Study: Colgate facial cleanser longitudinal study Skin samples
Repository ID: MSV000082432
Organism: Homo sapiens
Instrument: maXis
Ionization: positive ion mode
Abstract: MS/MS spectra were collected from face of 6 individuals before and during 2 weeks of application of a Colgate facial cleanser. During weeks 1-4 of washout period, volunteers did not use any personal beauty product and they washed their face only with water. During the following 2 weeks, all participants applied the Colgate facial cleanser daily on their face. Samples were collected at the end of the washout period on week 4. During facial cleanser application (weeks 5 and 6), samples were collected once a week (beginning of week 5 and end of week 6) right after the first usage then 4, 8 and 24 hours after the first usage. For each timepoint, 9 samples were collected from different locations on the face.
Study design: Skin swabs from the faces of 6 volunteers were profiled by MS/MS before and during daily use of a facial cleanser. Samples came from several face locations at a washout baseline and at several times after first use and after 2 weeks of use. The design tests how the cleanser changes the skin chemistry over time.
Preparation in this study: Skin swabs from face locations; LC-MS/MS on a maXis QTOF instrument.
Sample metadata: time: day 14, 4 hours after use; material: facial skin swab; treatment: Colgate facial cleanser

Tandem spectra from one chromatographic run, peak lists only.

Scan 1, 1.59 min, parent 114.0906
    108.955 (17)
    114.091 (100)

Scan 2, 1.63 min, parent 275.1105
    143.118 (14)
    147.073 (18)
    162.986 (11)
    207.100 (12)
    213.132 (11)
    228.960 (10)
    231.122 (12)
    239.161 (14)
    257.146 (21)
    275.114 (100)

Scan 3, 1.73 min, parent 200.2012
    84.048 (18)
    113.054 (18)
    124.073 (24)
    125.004 (14)
    140.053 (28)
    156.049 (24)
    158.117 (18)
    158.960 (17)
    165.055 (27)
    179.996 (18)
    181.046 (19)
    200.202 (100)

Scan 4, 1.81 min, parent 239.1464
    119.087 (3)
    120.081 (18)
    151.108 (13)
    175.096 (9)
    179.061 (16)
    193.082 (7)
    196.138 (8)
    196.945 (9)
    205.199 (4)
    205.261 (4)
    221.143 (8)
    239.147 (100)

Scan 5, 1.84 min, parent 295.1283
    86.095 (23)
    120.082 (38)
    121.064 (17)
    125.094 (14)
    130.085 (12)
    131.053 (9)
    136.077 (38)
    137.077 (11)
    166.083 (100)
    167.090 (10)
    182.075 (24)
    186.083 (7)
    219.206 (16)
    230.030 (11)
    232.097 (24)
    241.141 (11)
    248.100 (15)
    248.119 (8)
    275.194 (3)
    277.147 (13)
    278.104 (9)
    279.125 (10)
    279.139 (10)
    290.189 (11)
    293.140 (9)

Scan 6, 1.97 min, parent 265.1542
    111.078 (38)
    120.079 (100)
    136.078 (44)
    166.082 (16)
    192.080 (32)
    205.129 (22)
    219.149 (11)
    236.059 (17)
    243.995 (63)
    246.125 (37)
    246.172 (48)
    259.122 (34)

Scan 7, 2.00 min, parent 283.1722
    89.061 (48)
    100.992 (59)
    115.067 (59)
    120.090 (68)
    123.111 (30)
    133.089 (68)
    135.114 (31)
    139.039 (55)
    139.109 (65)
    143.067 (65)
    169.158 (37)
    177.111 (100)
    183.112 (40)
    209.240 (42)
    213.180 (37)
    223.068 (30)
    240.810 (11)
    241.133 (36)
    243.230 (9)
    247.232 (29)
    254.159 (41)
    256.121 (29)
    265.245 (45)
    265.317 (17)
    267.143 (36)
    281.128 (39)

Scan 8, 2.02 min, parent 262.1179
    97.102 (24)
    116.076 (29)
    120.078 (35)
    147.083 (20)
    170.065 (39)
    188.071 (100)
    189.075 (35)
    202.126 (20)
    205.093 (14)
    216.107 (11)
    220.050 (18)
    222.179 (14)
    235.046 (10)
    243.108 (15)
    244.096 (7)
    262.115 (92)

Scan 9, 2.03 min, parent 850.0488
    164.962 (4)
    210.927 (3)
    212.089 (5)
    228.916 (7)
    239.953 (4)
    240.114 (3)
    245.936 (8)
    269.942 (3)
    299.925 (7)
    317.942 (4)
    321.923 (3)
    327.976 (3)
    334.159 (3)
    340.911 (3)
    391.933 (3)
    423.203 (4)
    432.933 (3)
    433.932 (5)
    471.957 (6)
    480.996 (3)
    543.973 (3)
    556.137 (4)
    562.972 (6)
    563.969 (3)
    583.957 (4)
    625.935 (3)
    656.006 (3)
    662.013 (5)
    675.982 (13)
    694.006 (4)
    695.951 (3)
    715.263 (3)
    807.999 (100)
    809.008 (11)
    809.990 (5)
    850.054 (36)

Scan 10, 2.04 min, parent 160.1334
    86.097 (70)
    160.130 (100)

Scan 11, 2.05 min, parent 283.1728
    89.061 (100)
    91.054 (81)
    97.058 (33)
    103.077 (78)
    109.097 (97)
    133.082 (18)
    191.175 (48)
    195.128 (85)
    199.157 (61)
    201.120 (57)
    207.214 (61)
    239.046 (63)
    241.211 (40)
    243.237 (99)
    263.138 (93)
    265.123 (75)
    281.141 (82)

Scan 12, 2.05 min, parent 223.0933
    105.033 (19)
    109.103 (10)
    129.100 (10)
    132.102 (18)
    144.108 (18)
    145.030 (25)
    159.967 (14)
    163.084 (19)
    183.054 (9)
    223.096 (100)

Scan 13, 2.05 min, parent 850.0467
    168.066 (6)
    227.068 (7)
    230.893 (6)
    236.961 (12)
    268.136 (3)
    317.927 (5)
    319.933 (16)
    320.933 (4)
    355.970 (5)
    360.959 (3)
    387.053 (6)
    388.135 (4)
    391.938 (8)
    414.139 (3)
    435.121 (4)
    437.122 (6)
    451.958 (5)
    452.945 (7)
    462.005 (7)
    494.892 (6)
    523.258 (4)
    541.976 (5)
    543.958 (10)
    545.056 (4)
    560.233 (4)
    563.987 (9)
    568.631 (4)
    584.967 (5)
    655.968 (7)
    675.971 (14)
    676.968 (5)
    695.988 (6)
    701.218 (4)
    808.002 (100)
    809.011 (16)
    850.044 (39)

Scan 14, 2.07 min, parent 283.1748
    89.062 (40)
    93.069 (32)
    95.087 (79)
    99.086 (17)
    125.130 (30)
    129.053 (34)
    133.084 (45)
    136.074 (50)
    149.131 (29)
    168.141 (19)
    177.106 (100)
    181.149 (9)
    187.072 (30)
    195.177 (33)
    209.144 (30)
    223.102 (32)
    233.223 (27)
    239.148 (33)
    241.102 (38)
    243.138 (23)
    247.242 (26)
    259.044 (37)
    265.168 (23)
    266.255 (20)
    267.235 (31)
    281.183 (38)

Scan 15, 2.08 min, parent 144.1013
    143.075 (10)
    144.065 (7)
    144.102 (100)

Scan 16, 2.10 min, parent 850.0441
    154.996 (6)
    175.990 (7)
    183.955 (6)
    212.911 (8)
    225.015 (7)
    245.057 (8)
    245.942 (6)
    248.908 (5)
    299.923 (18)
    312.137 (6)
    317.932 (10)
    319.927 (7)
    320.918 (6)
    371.175 (6)
    371.957 (8)
    383.160 (8)
    423.198 (6)
    437.006 (8)
    439.985 (7)
    472.970 (8)
    484.028 (6)
    520.243 (8)
    523.977 (6)
    524.967 (9)
    543.953 (12)
    554.654 (11)
    563.987 (12)
    586.559 (6)
    606.324 (6)
    655.974 (17)
    675.975 (26)
    695.976 (8)
    807.993 (100)
    808.999 (20)
    809.988 (5)
    850.046 (53)

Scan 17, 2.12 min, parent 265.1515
    105.057 (15)
    107.046 (16)
    130.053 (14)
    132.099 (14)
    146.081 (14)
    166.084 (10)
    175.124 (16)
    183.147 (9)
    202.129 (15)
    237.162 (12)
    247.108 (13)
    262.095 (8)
    263.132 (12)
    263.204 (13)
    265.154 (100)

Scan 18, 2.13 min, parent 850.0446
    176.001 (5)
    227.923 (6)
    236.961 (19)
    246.910 (7)
    254.980 (4)
    268.918 (5)
    290.998 (5)
    294.813 (5)
    299.916 (10)
    323.144 (7)
    325.008 (5)
    339.938 (10)
    357.070 (5)
    416.932 (6)
    419.080 (6)
    428.136 (5)
    451.944 (5)
    469.955 (5)
    482.998 (5)
    543.989 (7)
    545.942 (6)
    563.961 (11)
    564.005 (8)
    564.983 (6)
    565.963 (5)
    583.973 (11)
    675.977 (23)
    676.021 (5)
    676.971 (8)
    693.977 (7)
    704.271 (5)
    719.166 (5)
    748.587 (5)
    808.001 (100)
    808.998 (30)
    850.046 (24)

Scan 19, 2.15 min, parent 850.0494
    139.053 (6)
    173.092 (6)
    175.987 (6)
    226.912 (4)
    229.007 (5)
    244.931 (6)
    259.944 (4)
    280.971 (4)
    282.124 (4)
    302.941 (5)
    337.945 (6)
    342.922 (5)
    349.983 (5)
    357.951 (4)
    372.992 (5)
    391.942 (6)
    395.081 (5)
    412.931 (7)
    431.934 (8)
    431.962 (4)
    451.961 (7)
    454.932 (5)
    464.167 (5)
    543.968 (7)
    543.998 (5)
    563.984 (10)
    565.991 (5)
    585.931 (5)
    653.284 (5)
    655.978 (6)
    675.974 (9)
    695.975 (6)
    755.472 (6)
    807.995 (100)
    809.005 (21)
    850.043 (24)

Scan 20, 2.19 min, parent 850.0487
    177.052 (7)
    183.095 (8)
    232.933 (7)
    236.960 (8)
    248.918 (7)
    259.047 (5)
    260.065 (9)
    319.932 (7)
    320.917 (5)
    329.991 (11)
    339.941 (6)
    359.943 (7)
    368.981 (7)
    370.132 (9)
    371.135 (5)
    371.997 (6)
    385.136 (5)
    390.143 (5)
    404.651 (8)
    424.110 (4)
    431.931 (5)
    453.145 (5)
    520.159 (7)
    523.958 (6)
    543.964 (19)
    547.009 (4)
    563.975 (14)
    564.980 (5)
    566.968 (6)
    589.268 (5)
    595.169 (5)
    675.985 (21)
    676.975 (5)
    807.998 (100)
    809.003 (34)
    850.045 (51)

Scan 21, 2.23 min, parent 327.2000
    89.063 (49)
    107.077 (24)
    116.068 (5)
    120.080 (29)
    132.100 (15)
    133.084 (13)
    143.085 (7)
    155.990 (17)
    177.104 (17)
    178.103 (15)
    181.044 (15)
    182.079 (25)
    193.077 (10)
    208.098 (20)
    211.145 (29)
    214.102 (11)
    216.121 (9)
    221.139 (11)
    222.905 (9)
    229.090 (12)
    239.174 (12)
    251.145 (7)
    282.032 (9)
    283.133 (3)
    283.166 (17)
    285.284 (8)
    299.161 (9)
    302.136 (8)
    320.147 (21)
    325.152 (13)
    325.259 (7)
    327.202 (100)

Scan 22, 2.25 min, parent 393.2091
    133.057 (2)
    149.024 (14)
    167.068 (9)
    176.128 (8)
    201.129 (8)
    207.098 (6)
    209.086 (5)
    213.108 (6)
    213.808 (5)
    225.175 (7)
    244.123 (5)
    247.127 (5)
    256.163 (5)
    261.129 (3)
    261.152 (4)
    262.128 (7)
    316.130 (3)
    325.212 (6)
    335.188 (4)
    339.834 (1)
    342.160 (4)
    348.173 (8)
    371.200 (3)
    373.155 (5)
    391.197 (4)
    391.475 (3)
    393.212 (100)

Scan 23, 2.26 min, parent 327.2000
    89.058 (17)
    116.073 (9)
    120.082 (11)
    123.113 (4)
    131.054 (8)
    133.087 (25)
    159.111 (11)
    169.137 (16)
    177.114 (48)
    191.020 (6)
    211.146 (9)
    221.029 (12)
    221.144 (17)
    230.114 (6)
    239.143 (2)
    247.190 (10)
    265.109 (11)
    265.159 (8)
    265.249 (7)
    266.055 (6)
    269.117 (8)
    274.041 (9)
    283.169 (7)
    285.285 (9)
    325.110 (14)
    325.175 (6)
    325.272 (6)
    327.202 (100)

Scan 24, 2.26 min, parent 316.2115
    102.092 (13)
    120.081 (35)
    129.101 (21)
    132.026 (21)
    149.060 (35)
    159.119 (10)
    160.078 (14)
    161.064 (19)
    164.041 (12)
    178.060 (12)
    178.123 (12)
    179.034 (12)
    185.127 (12)
    187.104 (25)
    194.056 (25)
    197.075 (10)
    197.124 (12)
    205.116 (12)
    209.075 (16)
    221.133 (12)
    227.094 (11)
    239.124 (11)
    246.135 (16)
    250.082 (9)
    250.932 (9)
    251.099 (21)
    254.165 (10)
    255.140 (14)
    257.155 (12)
    265.144 (11)
    280.206 (16)
    281.093 (19)
    297.113 (17)
    298.147 (10)
    299.110 (15)
    316.210 (100)

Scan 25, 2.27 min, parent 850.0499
    188.061 (4)
    203.110 (6)
    215.984 (7)
    218.978 (7)
    234.964 (5)
    236.959 (5)
    250.914 (5)
    304.141 (4)
    309.041 (5)
    314.196 (4)
    319.896 (4)
    319.931 (6)
    334.136 (7)
    367.158 (6)
    378.985 (4)
    431.941 (7)
    449.954 (5)
    451.953 (5)
    471.976 (8)
    501.133 (6)
    507.223 (3)
    517.147 (6)
    543.977 (5)
    563.957 (11)
    564.130 (5)
    597.444 (4)
    608.260 (4)
    641.102 (6)
    675.980 (10)
    693.985 (5)
    695.973 (4)
    768.012 (4)
    807.996 (100)
    809.005 (29)
    810.030 (5)
    850.049 (41)

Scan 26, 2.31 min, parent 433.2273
    127.087 (11)
    133.081 (14)
    174.135 (9)
    178.057 (8)
    178.117 (20)
    185.050 (9)
    201.093 (13)
    202.078 (9)
    203.059 (17)
    203.088 (9)
    205.082 (15)
    218.112 (12)
    221.097 (12)
    221.128 (9)
    234.095 (10)
    247.143 (8)
    250.169 (9)
    254.121 (13)
    283.182 (12)
    284.129 (20)
    285.123 (8)
    302.132 (45)
    303.133 (12)
    304.130 (12)
    321.162 (11)
    326.238 (13)
    376.181 (9)
    386.191 (8)
    388.162 (8)
    397.193 (10)
    410.132 (10)
    415.253 (100)
    416.195 (10)
    416.249 (18)
    417.183 (9)
    431.259 (25)

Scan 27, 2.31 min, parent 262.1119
    116.069 (24)
    150.102 (5)
    158.115 (16)
    189.999 (5)
    193.089 (6)
    199.144 (6)
    221.058 (14)
    221.254 (3)
    227.139 (14)
    245.024 (10)
    245.171 (9)
    262.108 (100)

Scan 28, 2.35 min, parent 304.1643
    95.084 (26)
    116.074 (23)
    118.080 (25)
    120.069 (30)
    123.078 (26)
    159.086 (44)
    160.084 (18)
    171.120 (14)
    172.075 (18)
    185.126 (21)
    188.068 (100)
    189.077 (16)
    205.096 (67)
    221.147 (20)
    243.153 (18)
    244.132 (24)
    245.082 (12)
    258.169 (15)
    265.122 (20)
    283.087 (15)
    287.141 (21)
    301.072 (10)
    302.050 (25)
    302.153 (12)
    302.199 (12)

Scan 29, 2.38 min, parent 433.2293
    104.067 (15)
    133.084 (11)
    174.134 (14)
    177.110 (26)
    179.126 (13)
    184.074 (15)
    194.113 (9)
    203.141 (13)
    210.119 (11)
    216.085 (11)
    227.165 (12)
    229.118 (11)
    231.159 (10)
    241.078 (13)
    245.116 (13)
    255.145 (11)
    256.127 (23)
    284.119 (11)
    299.136 (11)
    302.132 (34)
    314.170 (18)
    314.208 (11)
    318.163 (15)
    318.205 (13)
    327.127 (10)
    339.145 (15)
    357.138 (11)
    358.134 (12)
    373.020 (11)
    373.216 (10)
    375.173 (17)
    399.162 (12)
    415.251 (100)
    416.252 (13)
    417.250 (10)
    418.175 (10)

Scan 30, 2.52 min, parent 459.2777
    76.043 (13)
    133.050 (19)
    133.084 (37)
    134.038 (15)
    145.069 (20)
    152.051 (13)
    166.055 (9)
    166.081 (11)
    173.090 (12)
    176.103 (12)
    177.046 (13)
    177.112 (10)
    178.116 (30)
    185.092 (10)
    190.095 (9)
    191.109 (12)
    195.019 (12)
    195.119 (13)
    203.069 (19)
    203.100 (16)
    217.119 (13)
    235.110 (9)
    257.115 (14)
    263.127 (19)
    265.141 (8)
    283.170 (16)
    289.124 (12)
    318.112 (13)
    328.060 (12)
    332.165 (11)
    333.123 (12)
    343.108 (9)
    350.121 (9)
    426.223 (10)
    442.175 (19)
    459.272 (100)

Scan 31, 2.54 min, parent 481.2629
    95.082 (2)
    121.031 (3)
    129.101 (3)
    153.076 (3)
    157.099 (2)
    169.101 (2)
    223.146 (4)
    231.112 (3)
    234.162 (2)
    246.132 (3)
    251.131 (3)
    251.149 (2)
    254.145 (4)
    262.114 (2)
    263.138 (2)
    275.126 (3)
    279.095 (3)
    294.135 (2)
    295.160 (2)
    297.152 (2)
    306.148 (3)
    315.124 (4)
    328.245 (4)
    330.090 (2)
    331.090 (3)
    371.104 (2)
    387.196 (3)
    393.180 (2)
    419.172 (2)
    427.143 (2)
    461.300 (3)
    478.235 (4)
    478.325 (2)
    479.192 (2)
    479.232 (3)
    481.260 (100)

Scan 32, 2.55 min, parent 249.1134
    112.088 (78)
    145.099 (44)
    151.109 (70)
    157.086 (65)
    162.989 (76)
    186.072 (46)
    187.134 (18)
    191.103 (96)
    195.066 (17)
    197.158 (45)
    201.007 (36)
    207.177 (32)
    218.098 (48)
    230.189 (65)
    231.118 (100)
    233.071 (34)

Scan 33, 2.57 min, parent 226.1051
    137.059 (11)
    164.099 (11)
    192.148 (11)
    207.057 (8)
    209.125 (5)
    226.107 (100)

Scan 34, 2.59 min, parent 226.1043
    95.089 (84)
    121.097 (52)
    123.083 (65)
    127.071 (37)
    133.078 (35)
    151.116 (100)
    179.106 (51)
    181.116 (45)
    181.992 (75)
    187.170 (45)
    205.106 (17)
    207.138 (74)
    209.110 (38)

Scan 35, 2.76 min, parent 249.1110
    113.060 (99)
    117.091 (80)
    121.066 (100)
    156.083 (60)
    158.074 (27)
    167.106 (33)
    170.066 (87)
    187.071 (76)
    187.109 (63)
    189.047 (69)
    213.128 (83)
    221.117 (53)
    233.106 (81)
    234.096 (51)

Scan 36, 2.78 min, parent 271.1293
    116.071 (16)
    125.093 (11)
    153.068 (21)
    157.084 (12)
    161.131 (12)
    189.039 (11)
    190.047 (6)
    192.102 (5)
    201.128 (13)
    205.033 (12)
    214.159 (7)
    217.122 (10)
    220.103 (12)
    226.133 (7)
    229.016 (10)
    229.217 (10)
    233.073 (11)
    237.053 (7)
    237.114 (23)
    247.211 (11)
    248.226 (9)
    252.130 (10)
    253.105 (11)
    253.212 (15)
    257.083 (15)
    271.129 (100)

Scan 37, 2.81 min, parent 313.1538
    95.088 (27)
    120.081 (63)
    121.089 (24)
    156.114 (22)
    163.105 (19)
    178.062 (28)
    194.137 (8)
    207.032 (23)
    209.116 (62)
    222.142 (6)
    238.104 (9)
    248.245 (16)
    253.141 (34)
    267.153 (28)
    271.080 (38)
    273.113 (10)
    275.195 (28)
    289.049 (24)
    293.140 (20)
    296.143 (8)
    301.130 (36)
    303.182 (19)
    313.150 (100)

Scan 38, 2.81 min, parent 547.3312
    89.060 (25)
    131.067 (14)
    133.085 (27)
    134.089 (12)
    161.047 (9)
    161.066 (8)
    176.109 (7)
    177.110 (22)
    216.116 (10)
    221.141 (19)
    223.152 (15)
    225.161 (12)
    233.118 (9)
    238.107 (9)
    245.111 (12)
    261.072 (8)
    263.109 (7)
    270.143 (8)
    277.146 (9)
    279.029 (7)
    293.147 (12)
    307.154 (11)
    309.164 (9)
    309.195 (9)
    311.148 (9)
    316.188 (12)
    371.232 (7)
    382.250 (8)
    415.254 (7)
    418.239 (7)
    421.155 (7)
    441.255 (10)
    503.315 (15)
    536.719 (13)
    545.204 (7)
    547.336 (100)

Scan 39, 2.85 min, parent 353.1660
    89.062 (16)
    119.049 (13)
    154.158 (16)
    158.076 (10)
    159.093 (10)
    167.073 (14)
    169.073 (12)
    177.128 (17)
    180.081 (17)
    189.125 (31)
    199.061 (19)
    201.004 (9)
    202.253 (9)
    205.110 (8)
    219.141 (16)
    222.151 (9)
    223.134 (17)
    225.092 (9)
    236.133 (4)
    257.155 (15)
    263.125 (21)
    291.158 (9)
    308.156 (18)
    309.194 (4)
    320.265 (10)
    326.195 (11)
    332.084 (15)
    336.137 (10)
    339.218 (18)
    350.022 (10)
    351.178 (34)
    351.217 (14)
    353.171 (100)

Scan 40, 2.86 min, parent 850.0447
    211.046 (5)
    225.124 (9)
    227.926 (8)
    232.928 (6)
    233.089 (5)
    237.149 (5)
    237.971 (6)
    245.929 (6)
    253.101 (5)
    277.921 (6)
    354.194 (7)
    355.955 (6)
    359.950 (9)
    361.087 (5)
    368.178 (5)
    375.066 (6)
    388.981 (5)
    432.945 (5)
    435.144 (5)
    451.940 (8)
    459.136 (5)
    505.123 (8)
    520.157 (5)
    543.961 (9)
    563.962 (10)
    574.020 (6)
    605.231 (5)
    615.273 (5)
    616.423 (5)
    632.265 (6)
    655.970 (7)
    675.983 (11)
    807.996 (100)
    808.999 (17)
    809.984 (6)
    850.045 (36)
